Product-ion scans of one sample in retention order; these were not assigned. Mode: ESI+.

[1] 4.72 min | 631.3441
strong (>30%): 120.0807 129.1002 157.1333 159.0781 185.0889 185.1281 201.1227 216.0988 218.1500 229.1151
medium (5-30%): 110.0734 136.0754 158.1371 169.1026 171.1119 173.1269 213.0853 213.1612 215.1382 244.1597 387.1894 462.2685

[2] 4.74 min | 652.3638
strong (>30%): 185.1638 199.1066 213.1584 227.1012 288.2010 495.7624 546.2871
medium (5-30%): 110.0707 120.0803 129.1021 136.0753 175.1173 187.1420 201.1225 214.1607 215.1373 299.1386 314.2070 340.1887 488.2818 496.2653 546.7920

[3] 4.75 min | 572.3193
strong (>30%): 120.0803 157.1335 170.0923 185.1277 201.1255 214.1176 255.1448 345.1603 516.2917
medium (5-30%): 129.1012 136.0754 173.1281 197.1277 213.1597 223.1053 239.1143 243.1328 246.0925 272.1721 285.1580 517.2971 570.2390

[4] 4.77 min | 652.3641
strong (>30%): 185.1640 199.1067 213.1589 227.1026 288.2017 495.7643
medium (5-30%): 120.0800 129.1020 136.0737 186.1704 201.1234 214.1621 215.1399 314.2065 340.1831 357.2079 364.1523 488.2825 496.2651 546.2864 643.3661 650.3418

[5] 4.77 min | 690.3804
strong (>30%): 120.0799 129.1018 136.0754 187.1070 201.1238 207.1115 215.1384 244.1646 277.1180 316.1674 364.1531 690.3821
medium (5-30%): 147.1122 157.0954 159.1115 226.1553 235.1091 243.1361 244.1288 390.2005 463.2229 674.3838

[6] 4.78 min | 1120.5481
strong (>30%): 380.1447 398.1646 497.2343 628.3312 629.3282 890.3793 1120.5469
medium (5-30%): 223.1077 251.1003 287.1349 312.1759 372.1812 493.2312 525.2819 611.3066 741.4036 742.4496 756.3221 871.4674 908.8458 989.4539 990.4564

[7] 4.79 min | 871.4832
strong (>30%): 243.1077 312.1289 316.1845 330.1417 425.2136 443.2231 556.3055 625.3261 643.3407 871.4788
medium (5-30%): 166.0828 201.1211 229.1543 313.1317 426.2146 444.2298 494.2299 513.2390 538.2975 608.3082 626.3175 644.3388

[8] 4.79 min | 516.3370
strong (>30%): 104.0513 120.0799 129.1025 132.0995 143.0812 143.1178 171.1119 173.1279 187.1423 201.1224 213.0871 215.1386 229.1177 233.1490 271.0618 284.1952 328.2209 385.2428
medium (5-30%): 155.0815 183.1115 199.1065 344.1471

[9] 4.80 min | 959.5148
strong (>30%): 244.1644 959.5189
medium (5-30%): 136.0742 230.1084 245.1684 268.1607 290.1138 336.1187 357.2470 430.2330 462.1649 480.1695 481.1643 565.2639 575.2471 593.2589 594.2333 650.2759 690.8750 707.2881 786.4757 887.5103

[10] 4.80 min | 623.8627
strong (>30%): 622.0288
medium (5-30%): 185.1644 540.0042
weak (<5%): 477.9908

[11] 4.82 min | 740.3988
strong (>30%): 120.0819 136.0756 171.1124 175.1187 201.1206 217.1187 274.1862 300.1538 350.1302 387.2693 685.4363 740.3985
medium (5-30%): 102.0559 143.1187 187.0704 265.1178 427.2530 463.2166 500.3578 571.3912 628.3397 686.4330

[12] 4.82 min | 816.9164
strong (>30%): 244.1649 470.2609 517.2421
medium (5-30%): 113.0705 161.0731 170.0952 185.0909 188.1031 189.0694 197.1307 198.0883 216.0974 304.1122 336.1162 355.1630 386.1507 404.1588 449.2000 471.2584 499.2296 569.3242 598.2968

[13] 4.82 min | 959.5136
strong (>30%): 136.0739 183.1545 244.1652 336.1209 357.2497 365.1413 557.3620 565.2618 575.2464 593.2560 707.2970 887.5005 955.5361 956.5453 957.5298 959.5167
medium (5-30%): 297.1672 544.2473 716.3518 740.9337 786.4651 950.0023

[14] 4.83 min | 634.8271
strong (>30%): 110.0709 120.0811 129.1027 136.0742 147.1129 200.1405 203.1010 231.0965 244.1672 345.1389
medium (5-30%): 155.0827 159.0908 169.1302 173.1311 226.1303 228.1325 244.0909 245.1672 308.1239 311.1388 375.1988 391.2256

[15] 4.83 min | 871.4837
strong (>30%): 201.1216 229.1534 243.1062 312.1289 316.1871 330.1389 425.2168 426.2072 443.2273 444.2323 516.2974 530.2463 556.3067 625.3249 626.3270 643.3344 871.4803
medium (5-30%): 120.0803 129.1012 254.1505 528.2945 557.2985

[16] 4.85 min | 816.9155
strong (>30%): 244.1664 303.1114 404.1593 470.2574
medium (5-30%): 129.1018 198.0857 215.1387 216.0976 227.1757 229.1507 245.1692 315.1631 329.1836 336.1158 386.1448 471.2540 499.2310 517.2397 598.2938 616.3096 699.4531 797.4368

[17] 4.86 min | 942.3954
strong (>30%): 231.0597 388.0984 473.1838 501.1820 572.2192 573.2194 643.2553 756.3431 942.3979
medium (5-30%): 158.0457 256.1626 273.0718 369.1253 474.1873 502.1885 644.2579 701.2379 757.3517 815.2884 855.4026 930.3252 940.8294

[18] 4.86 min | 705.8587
strong (>30%): 120.0797 127.0888 129.1019 136.0754 147.1113 155.0805 159.0906 169.1320 172.1060 199.1080 201.1214 215.1391 227.1008 254.1530 260.1972 284.1242 312.1534 341.2279 384.1570 401.1791 686.3887 694.3228

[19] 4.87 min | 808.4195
strong (>30%): 129.1010 136.0776 157.1341 173.1242 185.1283 207.1114 231.0983 298.2126 300.1558 328.1838 361.2245 369.2823
medium (5-30%): 120.0807 185.1642 187.1076 201.1200 215.1388 227.1715 235.1091 299.2153 330.1623 429.2318

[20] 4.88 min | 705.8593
strong (>30%): 120.0805 127.0852 129.1024 136.0751 147.1111 155.0817 169.1323 171.1129 187.1058 197.1255 199.0722 201.1232 213.1566 215.1348 227.0994 240.1317 260.1955 312.1562 384.1596 401.1766 686.3979 694.3293

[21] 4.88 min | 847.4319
strong (>30%): 201.1231 229.1162 312.1540 532.2877
medium (5-30%): 120.0822 212.1008 215.1395 231.1006 255.1439 272.1698 331.1819 344.1689 435.2234 441.1995 462.2670 533.2888 588.2432 631.3557 632.3517 731.3569 745.4295 844.4457

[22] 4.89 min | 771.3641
strong (>30%): 155.0806 199.1805 302.1501 658.2822 658.7799
medium (5-30%): 110.0707 120.0821 129.1019 136.0737 173.0924 173.1319 199.1445 203.1010 215.0977 215.1386 227.1752 270.1103 405.1976 433.1892 474.2345 659.2976 659.7728

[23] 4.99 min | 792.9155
strong (>30%): 126.0215 337.2503 355.2625 462.2666 480.2759 481.2834 500.2115 501.2169 518.2218 536.2328 538.2795
medium (5-30%): 148.0013 161.1309 314.1346 319.2434 463.2702 498.2883 502.2503 519.2278 520.2657 521.2722 537.2360

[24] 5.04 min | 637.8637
strong (>30%): 171.1475 199.1791 227.1746 326.2430
medium (5-30%): 125.0724 136.0744 159.0912 175.1171 185.1632 199.1440 200.1833 213.1595 228.1773 235.1463 256.1421 284.1403 286.1483 327.2478 344.1786 376.2212 425.3068 425.7056

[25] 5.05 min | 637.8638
strong (>30%): 199.1796 227.1740 326.2433
medium (5-30%): 125.0713 136.0752 159.0915 171.1469 175.1189 185.1636 199.1419 200.1833 213.1593 228.1761 256.1421 268.1301 277.1505 284.1399 303.1769 344.1797 385.1890 387.1953 404.2222

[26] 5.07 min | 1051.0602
strong (>30%): 480.2758 481.2790 538.2789
medium (5-30%): 126.0240 337.2522 355.2638 462.2638 463.2712 482.2746 498.2845 500.2157 502.2574 503.2589 520.2698 521.2688 539.2806 540.2764 980.4827 997.4954 998.4952 1015.5070 1033.4937

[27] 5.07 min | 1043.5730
strong (>30%): 462.2645 480.2761 538.2772
medium (5-30%): 126.0219 337.2527 463.2675 481.2769 482.2731 484.2507 498.2844 499.2834 502.2549 503.2547 516.2930 520.2646 521.2750 539.2817 540.2849 1032.5793
weak (<5%): 338.2533 464.2656 1031.5801

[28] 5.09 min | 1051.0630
strong (>30%): 462.2639 480.2760 538.2783
medium (5-30%): 126.0214 148.0033 337.2466 463.2702 481.2781 484.2465 496.2746 498.2888 500.2131 502.2620 520.2678 521.2679 536.2635 537.2590 539.2805 540.2767 560.2504 979.4949 997.4937

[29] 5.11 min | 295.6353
strong (>30%): 163.9683 181.9792 199.9898
medium (5-30%): 69.0032 109.0002 126.0220 131.0849 157.1040 160.0840 175.1458 176.0213 183.0208 193.1295 203.1410 204.9725 209.1279 221.1351 226.1620 243.1837 253.1989 259.1062 275.9466

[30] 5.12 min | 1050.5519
strong (>30%): 496.2724 536.2629 538.2774
medium (5-30%): 126.0215 355.2658 411.2497 460.2523 462.2651 478.2612 479.2629 480.2739 481.2790 497.2757 498.2888 502.2621 514.2839 515.2764 518.2529 520.2648 537.2659 539.2767 558.2482

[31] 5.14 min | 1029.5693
strong (>30%): 478.2616 480.2765 496.2722 497.2749 514.2816
medium (5-30%): 126.0218 335.2355 336.2373 353.2451 460.2496 461.2520 462.2646 479.2647 481.2804 498.2791 515.2842 516.2863
weak (<5%): 337.2477 463.2683 1029.5688

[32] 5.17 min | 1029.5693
strong (>30%): 478.2613 480.2758 496.2726 514.2825
medium (5-30%): 126.0221 335.2363 353.2465 460.2508 461.2533 462.2650 479.2638 481.2782 497.2751 498.2780 515.2849 516.2838
weak (<5%): 336.2382 337.2505 1027.5594

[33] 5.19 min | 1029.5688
strong (>30%): 478.2614 480.2750 496.2725 497.2739 514.2822
medium (5-30%): 126.0219 335.2361 353.2464 460.2505 461.2539 462.2650 479.2648 481.2792 498.2793 515.2862 516.2878
weak (<5%): 371.2589

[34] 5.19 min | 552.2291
strong (>30%): 552.2286
medium (5-30%): 120.0804 534.2144 535.2249 536.2361
weak (<5%): 155.0834 159.0898 173.1227 199.1774 211.1419 215.1361 227.1747 441.1794 500.2133 516.2065 518.2274 519.2339 532.1913 537.2390 538.2350 544.2297 544.7272

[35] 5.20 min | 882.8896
strong (>30%): 158.0445 231.0621 388.0964 473.1851 501.1795 502.1823 572.2168 573.2178 643.2559 644.2540 756.3325 811.3088
medium (5-30%): 273.0688 360.1084 389.1016 438.1761 460.2516 496.2765 525.2097 536.2619 582.2292 696.2907

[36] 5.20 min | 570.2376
strong (>30%): 552.2275 553.2318 570.2400
medium (5-30%): 120.0787 129.1019 136.0733 143.1211 155.0789 169.1316 187.1456 189.0825 197.1313 211.1397 336.2453 396.2280 501.2360 516.1846 534.1992 543.7254 552.7213 554.2305 555.2572

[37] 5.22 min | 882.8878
strong (>30%): 231.0605 273.0725 388.0963 455.1799 478.2594 496.2716 501.1789 502.1893 536.2678 572.2185 643.2520 812.3077
medium (5-30%): 129.1032 147.1144 158.0421 250.1217 353.2482 473.1851 644.2654 756.3337 811.3114 855.4058

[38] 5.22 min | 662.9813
strong (>30%): 110.0713 119.0815 120.0803 136.0745 195.0761 225.0986 230.1122 294.1781 296.1181 374.1164 431.2406 443.1733 518.2733 572.2238
medium (5-30%): 178.0479 197.1008 217.0824 233.1664 285.1344 314.1347 475.1646 550.2784

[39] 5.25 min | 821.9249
strong (>30%): 129.1036 136.0751 217.1359 242.1863 245.1325 261.1536 316.1684 387.2028 536.2664
medium (5-30%): 104.0512 148.0051 159.0903 172.1140 185.1295 262.1577 293.1171 329.1812 550.2741 564.2921 589.3236 663.3473 817.4503

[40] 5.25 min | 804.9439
strong (>30%): 120.0821 129.1022 217.1175 295.1101 401.2045 536.2639 558.2435
medium (5-30%): 110.0744 155.0828 169.0952 183.1557 201.1207 243.1344 284.1235 304.1485 358.1774 397.2533 441.2375 443.2406 462.2646 478.2665 496.2710

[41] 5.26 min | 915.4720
strong (>30%): 120.0804 126.0201 155.0808 201.1254 295.1123 335.2323 337.1500 459.2354 487.2215 496.2687 501.2295 614.3134 615.3146 655.8766 713.3778 714.3805 740.4122 745.3704 747.7385 816.4039 822.9379 873.4346

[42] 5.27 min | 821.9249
strong (>30%): 172.1153 217.1378 245.1301 316.1685 536.2667
medium (5-30%): 129.1021 136.0745 181.0939 242.1856 261.1546 293.1059 306.1435 317.1733 374.2419 387.2060 479.2258 550.2757 558.2390 589.3254 663.3453 688.4097 817.4406

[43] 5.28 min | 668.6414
strong (>30%): 104.0543 120.0805 129.1028 136.0740 157.0627 174.0878 175.1195 185.0549 201.1247 202.0827 230.0748 240.0972 247.0750 288.1072 362.1288 431.1219 518.2878 518.7885 582.8107 622.0283 656.3388 656.8428

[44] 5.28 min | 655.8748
strong (>30%): 120.0801 126.0231 129.1008 136.0733 153.1014 155.0818 159.0917 169.1335 187.1389 189.0826 197.1283 201.1087 215.1420 229.1140 243.1315 284.0897 425.2508 442.2790 536.2520 572.1956 606.3433 628.3867

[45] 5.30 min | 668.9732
strong (>30%): 120.0794 129.1014 157.0598 170.0930 175.1169 185.0555 186.0842 201.1249 202.0812 223.1092 230.0781 240.0945 251.1077 288.0943 361.1154 362.1248 552.2322 582.8000 622.0272 656.3387 656.8427 657.3453

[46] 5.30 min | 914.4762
strong (>30%): 110.0732 187.1056 230.1123 341.1501 373.1665 379.1927 387.1866 454.2389 460.2572 461.2527 478.2623 484.2476 487.2487 501.2305 614.3120 744.7394 816.4079 873.4376
medium (5-30%): 204.1311 259.0924 372.2000 462.2589

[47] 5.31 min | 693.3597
strong (>30%): 120.0791 129.1014 175.0865 201.1230 229.1186 254.1489 306.1578 316.1286 334.1516 346.1315 463.1974 464.2010
medium (5-30%): 130.0637 175.1140 204.1359 217.1305 226.1199 240.0916 343.1927 376.1879 457.2552 552.2230

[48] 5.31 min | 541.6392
strong (>30%): 120.0804 129.1021 148.0042 183.1494 185.0904 233.1675 503.2557
medium (5-30%): 126.0230 143.1192 149.0094 159.0900 211.1473 227.1758 275.1671 313.1826 485.2502 486.2538 504.2581 520.2695 521.2646 523.3174 539.2716

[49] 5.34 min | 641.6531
strong (>30%): 120.0815 129.1022 136.0748 156.0731 175.1185 187.1446 197.1289 201.1192 207.1111 229.1153 245.0744 359.1188 437.2005 520.2187 537.3105 552.2298 554.2413 555.2393 570.2349
medium (5-30%): 315.1764 572.2426 573.3268

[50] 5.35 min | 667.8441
strong (>30%): 129.1033 136.0772 185.1597 215.1390 223.1068 233.1499 287.1317 380.1425 398.1664 399.1669 610.3185 622.0211
medium (5-30%): 132.1048 159.1107 183.1478 187.1413 202.0817 251.1019 344.1924 497.2379 582.3138 583.2885

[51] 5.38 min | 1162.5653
strong (>30%): 284.1944 601.2298 601.2820 619.2376 704.3284 714.3019 732.3181 733.3180 845.4072 916.4414 1045.4812 1162.5674
medium (5-30%): 203.1420 399.2211 431.2462 500.2818 532.1993 562.2131 620.2277 705.3206 827.4110 905.4600

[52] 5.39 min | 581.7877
strong (>30%): 229.1174 520.2369 538.2485 539.2491 556.2585
medium (5-30%): 104.0538 110.0725 120.0838 129.1012 136.0751 155.0777 155.1172 173.1253 200.1410 201.1230 316.1569 317.1872 521.2419 524.2346 526.1973 554.2436 557.2681

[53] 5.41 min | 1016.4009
strong (>30%): 120.0809 281.1111 337.2538 375.1992 419.1253 464.2839 465.2776 480.2759 482.2883 538.1917 566.1888 567.1937 605.2004 623.2148 624.2219 655.3110 708.2968 736.2974 737.2919 883.3668 1016.3969
medium (5-30%): 282.1086

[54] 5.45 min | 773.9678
strong (>30%): 186.0873 215.1441 243.1080 244.1669 297.1542 324.1674 342.1773 480.2679 773.9727
medium (5-30%): 129.1022 159.0893 212.1033 298.1527 314.1836 325.1521 357.2499 453.2420 455.2536 546.8354 623.3409 736.4295 765.4589

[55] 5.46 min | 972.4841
strong (>30%): 173.1286 388.1037 501.1810 572.2205 643.2543 644.2557 756.3391 855.4068
medium (5-30%): 129.1059 158.0434 171.0793 175.1178 217.1519 300.1560 455.1797 473.1896 496.2711 502.1881 560.2601 573.2211 757.3358 970.4833

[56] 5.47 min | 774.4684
strong (>30%): 120.0820 126.0251 129.1019 136.0771 187.1051 229.1545 243.1054 244.1634 249.1608 297.1544 299.1489 314.1792 325.1508 325.1847 342.1741 427.2653 455.2522 460.2495 462.2590 524.2809 765.4533 765.9692

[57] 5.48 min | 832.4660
strong (>30%): 169.1320 197.1282 223.1072 251.1026 310.2108 364.1848 650.8770 651.3821
medium (5-30%): 129.1022 136.0759 147.1128 252.1019 270.1093 311.2131 346.1747 359.2642 433.1733 496.2783 560.3050 633.2892 673.3896 707.9233

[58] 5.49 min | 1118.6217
strong (>30%): 531.2552 532.2495 694.3191 1118.6257
medium (5-30%): 173.1301 201.1217 248.1248 284.1404 326.2427 425.3078 475.2811 489.3022 490.3117 533.2621 560.3702 588.3825 589.3824 695.3326 793.3748 862.0120 871.5079 972.5671

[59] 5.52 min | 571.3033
strong (>30%): 129.1024 516.1890 534.1957 536.2271 552.2112 554.2448
medium (5-30%): 102.0548 120.0805 171.0746 173.1280 189.0845 201.1216 215.1379 217.0835 235.1128 243.1335 275.1465 433.2121 459.1990 517.1914 555.2416 556.2554

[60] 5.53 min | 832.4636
strong (>30%): 197.1301 223.1068 251.1045 310.2130 337.2486 462.2668
medium (5-30%): 129.1005 169.1317 173.1225 201.1242 215.1329 229.1204 252.1008 364.1824 463.2700 464.2711 481.2752 554.2346 579.2982 650.8815 651.3800 651.8613

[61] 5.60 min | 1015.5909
strong (>30%): 462.2656 463.2692 480.2750
medium (5-30%): 208.0679 213.1629 319.2371 337.2514 338.2541 464.2798 481.2800 498.2860 499.2919 516.2927
weak (<5%): 465.2708 538.2731

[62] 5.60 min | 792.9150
strong (>30%): 337.2519 462.2657 500.2129
medium (5-30%): 208.0635 319.2423 338.2555 463.2682 464.2660 480.2743 481.2780 498.2877 501.2205 502.2167 502.2562 518.2237 520.2650 536.2327 538.2795 539.2853 554.2430 560.2623
weak (<5%): 484.2485

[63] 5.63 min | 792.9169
strong (>30%): 337.2516 462.2669 463.2683 500.2129
medium (5-30%): 319.2408 338.2539 464.2670 480.2762 481.2755 498.2881 501.2147 502.2538 518.2217 536.2299 538.2803 554.2435 560.2645
weak (<5%): 126.0221 208.0649 484.2513 502.2248 555.2426

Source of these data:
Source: Mus musculus
Instrument: maXis
Preparation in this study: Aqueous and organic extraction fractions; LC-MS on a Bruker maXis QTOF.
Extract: aqueous
Project: Mouse dataset
Repository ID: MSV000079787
